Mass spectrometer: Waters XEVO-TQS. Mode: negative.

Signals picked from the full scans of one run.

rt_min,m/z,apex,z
1.33,338.909,2.1e6,-
1.33,134.258,1.9e6,-
1.33,154.558,1.0e6,-
1.36,134.770,4.7e6,-
1.36,134.450,3.5e6,-
1.36,135.410,2.6e6,-
1.36,136.755,1.6e6,-
1.36,313.425,1.6e6,-
1.36,314.066,1.5e6,-
1.36,146.745,1.3e6,-
1.36,254.773,1.2e6,-
1.39,230.760,3.1e6,-
1.39,334.747,1.9e6,-
1.39,313.809,1.9e6,-
1.39,255.029,1.7e6,-
1.43,94.553,3.5e6,-
1.43,219.298,2.2e6,-
1.43,297.418,1.7e6,-
1.43,297.162,1.6e6,-
1.43,313.745,1.4e6,-
1.46,115.046,2.1e6,-
1.46,339.101,1.9e6,-
1.46,96.730,1.8e6,-
1.46,276.480,1.5e6,-
1.46,190.803,1.4e6,-
1.50,236.651,1.9e6,-
1.50,190.867,1.8e6,-
1.50,314.130,1.8e6,-
1.50,283.395,1.7e6,-
1.50,205.339,1.3e6,-
1.50,117.159,9.8e5,-
1.53,296.906,1.8e6,-
1.56,155.006,1.9e6,-
1.56,154.686,1.4e6,-
1.60,297.226,2.4e6,-
1.60,339.229,2.2e6,-
1.60,313.938,1.6e6,-
1.60,218.978,1.5e6,-
1.60,325.783,1.4e6,-
1.60,338.845,1.1e6,-
1.63,310.736,3.7e6,-
1.63,146.681,3.0e6,-
1.63,325.527,2.8e6,-
1.63,160.065,2.5e6,-
1.63,137.075,2.1e6,-
1.63,204.122,2.0e6,-
1.63,255.093,1.7e6,-
1.63,146.553,1.7e6,-
1.63,161.922,1.5e6,-
1.63,215.136,1.2e6,-
1.63,173.449,1.1e6,-
1.63,154.622,1.1e6,-
1.63,235.819,1.0e6,-
1.67,159.681,2.3e6,-
1.67,283.651,1.7e6,-
1.67,159.617,1.7e6,-
1.67,296.777,1.4e6,-
1.67,313.553,1.4e6,-
1.67,283.587,1.3e6,-
1.70,223.909,2.4e6,-
1.70,95.385,2.3e6,-
1.70,283.011,2.3e6,-
1.70,117.031,1.5e6,-
1.73,325.591,3.6e6,-
1.73,232.425,3.5e6,-
1.73,283.075,2.4e6,-
1.73,237.100,2.0e6,-
1.77,162.178,3.0e6,-
1.77,159.937,2.2e6,-
1.77,236.331,1.6e6,-
1.77,233.322,1.5e6,-
1.80,232.489,6.0e6,-
1.80,133.041,3.7e6,-
1.80,234.923,3.5e6,-
1.80,232.233,2.8e6,-
1.80,162.114,2.0e6,-
1.80,208.156,1.6e6,-
1.80,223.717,1.5e6,-
1.80,116.775,1.4e6,-
1.84,172.616,4.9e6,-
1.84,232.553,4.4e6,-
1.84,234.474,4.1e6,-
1.84,230.632,3.3e6,-
1.84,233.194,3.2e6,-
1.84,133.105,2.8e6,-
1.84,230.504,2.5e6,-
1.84,338.973,2.5e6,-
1.84,161.986,2.3e6,-
1.84,161.474,2.2e6,-
1.84,283.203,2.1e6,-
1.84,255.285,1.9e6,-
1.84,255.221,1.6e6,-
1.84,293.128,1.5e6,-
1.84,339.357,1.4e6,-
1.84,238.893,1.4e6,-
1.84,312.465,1.2e6,-
1.87,234.538,4.6e6,-
1.87,132.913,3.7e6,-
1.87,132.593,3.3e6,-
1.87,232.361,2.9e6,-
